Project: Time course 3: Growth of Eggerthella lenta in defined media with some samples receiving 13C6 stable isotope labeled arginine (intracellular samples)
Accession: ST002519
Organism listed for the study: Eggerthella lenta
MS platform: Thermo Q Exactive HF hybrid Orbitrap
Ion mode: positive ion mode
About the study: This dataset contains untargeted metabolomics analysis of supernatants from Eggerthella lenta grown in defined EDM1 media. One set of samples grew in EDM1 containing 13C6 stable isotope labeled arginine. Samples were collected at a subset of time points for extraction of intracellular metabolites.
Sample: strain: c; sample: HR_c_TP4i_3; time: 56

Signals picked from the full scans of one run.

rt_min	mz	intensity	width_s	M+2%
1.24	154.9905	3.8e5	5	-
1.24	327.9186	3.4e5	14	-
1.24	160.9647	3.3e5	7	-
1.24	201.9917	3.2e5	7	-
1.24	99.0139	2.9e5	4	-
1.24	366.7988	2.5e5	7	-
1.24	129.9588	2.4e5	25	-
1.24	357.8237	2.1e5	5	-
1.24	97.5145	2.1e5	7	-
1.24	505.7500	2.1e5	5	-
1.24	175.1192	2.0e5	23	-
1.24	316.7973	1.7e5	5	-
1.24	110.5219	1.6e5	3	-
1.24	240.0323	1.5e5	3	-
1.24	407.8242	1.5e5	7	-
1.24	313.9291	1.5e5	11	-
1.24	182.9980	1.4e5	13	-
1.24	77.9989	1.4e5	8	-
1.24	111.9846	1.3e5	18	-
1.24	99.9692	1.3e5	6	-
1.24	115.9795	1.1e5	11	-
1.24	143.9811	1.1e5	8	-
1.24	146.9874	1.1e5	11	-
1.24	71.9723	1.1e5	16	-
1.24	390.8379	9.9e4	4	-
1.24	368.7942	9.8e4	5	-
1.24	362.8028	9.6e4	9	-
1.24	462.7278	9.3e4	5	-
1.24	254.0465	9.3e4	5	-
1.24	196.0481	9.1e4	5	-
1.24	419.3161	9.1e4	21	-
1.24	144.9500	8.0e4	21	-
1.24	197.1672	7.5e4	15	-
1.24	284.8965	7.0e4	5	-
1.24	156.1021	6.4e4	4	-
1.24	111.0204	4.0e5	4	-
1.24	96.9611	2.9e5	20	-
1.24	232.0271	2.4e5	4	-
1.24	341.9243	2.4e5	54	-
1.24	163.9908	2.3e5	5	-
1.24	253.0479	2.2e5	4	-
1.24	272.0333	1.6e5	3	-
1.24	212.0217	1.3e5	3	-
1.24	114.0762	1.2e5	9	-
1.24	97.9651	1.0e5	17	-
1.24	400.8223	9.9e4	10	-
1.24	309.8954	9.3e4	8	-
1.24	320.8837	9.2e4	4	-
1.24	400.8457	9.1e4	5	-
1.24	582.6581	7.6e4	5	-
1.24	68.9936	5.7e4	4	-
1.24	199.0010	5.5e4	5	-
1.25	448.3376	1.9e5	3	-
1.26	470.3510	2.4e5	4	-
1.27	92.0370	5.0e5	43	-
1.27	114.0837	3.7e5	4	-
1.27	170.1290	6.8e4	5	-
1.28	114.0849	4.0e5	6	-
1.28	202.1227	2.4e5	357	-
1.28	492.3645	1.0e5	3	-
1.28	117.1105	9.1e4	15	-
1.28	105.0699	5.1e4	6	-
1.29	330.3008	7.9e4	16	-
1.29	196.1835	7.7e4	6	-
1.29	144.9920	6.5e4	4	-
1.30	198.1770	2.5e5	13	-
1.30	99.0134	1.2e5	7	-
1.30	130.0977	9.4e4	18	-
1.30	80.0496	6.3e4	3	-
1.30	220.1704	5.1e4	4	-
1.30	99.0917	5.0e4	5	-
1.31	291.9993	1.5e5	5	-
1.31	223.1546	8.2e4	4	-
1.31	156.1498	7.3e4	3	-
1.31	167.0898	7.2e4	33	-
1.31	114.1362	5.4e4	5	-
1.31	114.1130	3.9e5	7	-
1.31	394.9077	1.3e5	5	-
1.31	214.0518	1.1e5	5	-
1.31	212.2121	9.6e4	24	-
1.31	159.1495	7.1e4	11	-
1.32	113.7486	1.4e5	10	-
1.32	294.0000	6.5e4	3	-
1.33	209.9460	3.0e5	6	-
1.33	464.8906	1.9e5	3	-
1.33	114.1029	1.9e5	6	-
1.33	196.1786	1.8e5	16	-
1.33	373.8875	1.7e5	4	-
1.33	501.8069	1.5e5	5	-
1.33	248.9778	1.3e5	5	-
1.33	234.1153	9.4e4	4	-
1.33	323.0302	9.3e4	4	-
1.33	111.0554	6.7e4	34	-
1.33	99.1000	5.8e4	5	-
1.34	289.2489	5.1e5	2	-
1.34	355.8767	3.9e5	6	-
1.34	195.1859	3.3e5	16	-
1.34	188.9790	3.1e5	37	-
1.34	115.9595	1.4e5	6	-
1.34	224.9886	1.2e5	28	-
